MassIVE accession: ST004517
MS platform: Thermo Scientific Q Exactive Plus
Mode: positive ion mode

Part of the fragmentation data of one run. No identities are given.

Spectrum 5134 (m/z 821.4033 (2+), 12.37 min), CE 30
m/z (Th)  Intensity
117.091  88
133.086  763
149.024  682
177.112  288
184.044  164
193.050  855
194.053  84
206.058  417
206.559  100
219.066  71
221.139  114
237.076  322
280.066  115
281.102  117
302.079  999
302.581  291
385.092  271
429.118  155
577.135  279
621.161  374
622.163  100
665.187  132
709.215  81
803.884  88
804.382  87
812.892  109
813.393  92
821.403  180

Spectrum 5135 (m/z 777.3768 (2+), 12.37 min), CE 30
m/z (Th)  Intensity
110.036  312
117.091  90
133.086  775
149.023  741
177.112  295
184.044  205
193.050  999
194.053  80
206.058  500
206.559  114
221.139  123
237.076  392
280.065  113
281.102  123
302.079  827
302.581  235
385.092  313
429.118  165
577.134  302
578.138  88
621.161  427
622.164  110
665.186  136
759.860  129
760.360  122
768.867  119
777.377  135
916.568  98

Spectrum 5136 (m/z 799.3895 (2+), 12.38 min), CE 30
m/z (Th)  Intensity
110.036  296
117.091  75
133.086  740
149.024  684
177.112  292
184.044  185
193.050  920
194.053  97
206.058  478
206.559  100
221.138  101
237.076  352
280.066  144
281.102  137
302.079  999
302.580  275
325.129  78
385.092  288
429.118  164
577.135  267
621.161  359
622.163  96
665.187  124
781.871  80
782.371  83
790.877  96
791.378  86
799.386  131

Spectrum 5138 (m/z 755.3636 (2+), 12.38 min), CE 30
m/z (Th)  Intensity
110.036  345
117.091  78
133.086  750
149.024  648
177.112  284
184.044  176
193.050  968
194.053  78
206.058  554
206.559  94
221.139  111
237.076  360
280.066  114
281.102  120
302.079  999
302.581  298
385.092  290
429.118  171
577.135  297
621.161  359
622.164  100
665.187  138
709.213  77
737.847  136
738.347  117
746.851  97
755.362  82
872.542  88

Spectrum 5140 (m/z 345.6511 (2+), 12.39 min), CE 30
m/z (Th)  Intensity
124.076  67
126.092  26
138.091  30
166.086  41
168.102  28
180.102  999
181.106  120
303.078  26
303.171  253
304.174  70
305.186  48
319.112  52
325.134  106
325.636  45
326.140  31
329.096  22
363.100  176
364.102  57
365.116  315
366.118  52
386.115  34
388.132  51

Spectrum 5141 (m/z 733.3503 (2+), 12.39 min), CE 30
m/z (Th)  Intensity
110.036  310
117.091  87
133.086  725
149.024  644
177.112  270
184.044  192
193.050  949
206.058  530
206.559  103
221.139  109
237.076  421
280.066  109
281.103  115
302.079  999
302.581  268
385.092  277
429.118  174
577.135  231
605.768  91
621.161  365
622.164  91
627.780  94
665.187  101
715.834  188
716.333  161
724.840  123
733.351  78
828.517  105

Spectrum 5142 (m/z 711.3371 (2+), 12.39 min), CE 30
m/z (Th)  Intensity
110.036  333
117.091  85
133.086  667
149.024  619
177.112  260
184.044  198
193.050  999
194.053  90
206.058  581
206.559  102
221.139  93
237.076  440
280.066  107
281.102  109
302.079  927
302.581  220
341.066  71
385.092  335
429.119  196
577.135  229
605.768  79
621.160  340
622.164  93
627.783  87
665.186  100
693.820  203
694.321  138
784.491  107

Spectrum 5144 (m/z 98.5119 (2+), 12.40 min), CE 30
m/z (Th)  Intensity
53.039  104
55.935  132
56.943  278
57.935  970
72.938  971
74.170  72
75.029  72
79.055  336
81.070  777
83.654  68
83.994  72
87.004  999
88.004  141
90.948  341
96.010  141
97.010  168
98.512  144
104.689  101
106.015  77
107.753  73
113.964  881
114.528  80
115.964  232
116.972  231
131.975  550
167.586  82

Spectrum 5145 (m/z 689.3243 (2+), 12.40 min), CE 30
m/z (Th)  Intensity
110.036  275
133.086  597
149.024  552
177.112  209
184.044  149
193.050  999
194.053  69
206.058  502
206.559  98
221.139  71
237.076  383
280.066  95
281.102  90
302.079  974
302.581  257
385.092  291
429.118  180
575.790  74
577.135  195
583.756  95
605.038  114
605.768  97
621.161  258
649.065  122
665.186  83
671.807  147
672.307  88
740.465  67

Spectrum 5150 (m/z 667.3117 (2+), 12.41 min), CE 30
m/z (Th)  Intensity
110.036  179
133.086  476
149.024  409
177.112  165
184.044  139
193.050  701
194.053  56
206.058  435
206.559  68
221.139  53
237.076  281
280.066  114
281.102  86
302.079  999
302.581  237
385.092  210
429.119  141
539.728  88
553.780  67
561.742  98
562.244  53
577.135  135
583.755  101
621.160  156
649.794  81
650.292  56
658.798  53
665.187  61

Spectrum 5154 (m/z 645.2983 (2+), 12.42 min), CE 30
m/z (Th)  Intensity
89.060  507
110.036  168
133.086  391
149.024  326
177.112  112
184.044  131
193.050  588
206.058  401
206.559  71
237.076  219
280.066  118
281.102  70
302.079  999
302.581  267
385.092  173
429.118  119
473.688  47
495.701  58
517.715  79
520.174  50
531.215  47
531.768  63
539.728  115
561.741  74
577.135  116
621.161  103
628.278  48
665.187  51

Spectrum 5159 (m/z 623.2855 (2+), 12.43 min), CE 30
m/z (Th)  Intensity
87.044  63
89.060  400
110.036  110
133.086  270
149.023  293
150.027  48
177.112  84
184.044  66
193.050  397
194.053  54
206.058  266
206.559  54
237.076  117
280.066  121
281.102  52
302.079  999
302.580  228
385.092  121
429.117  64
465.175  50
473.689  60
487.188  56
495.701  92
509.202  55
517.715  118
539.729  81
577.134  93
621.160  55
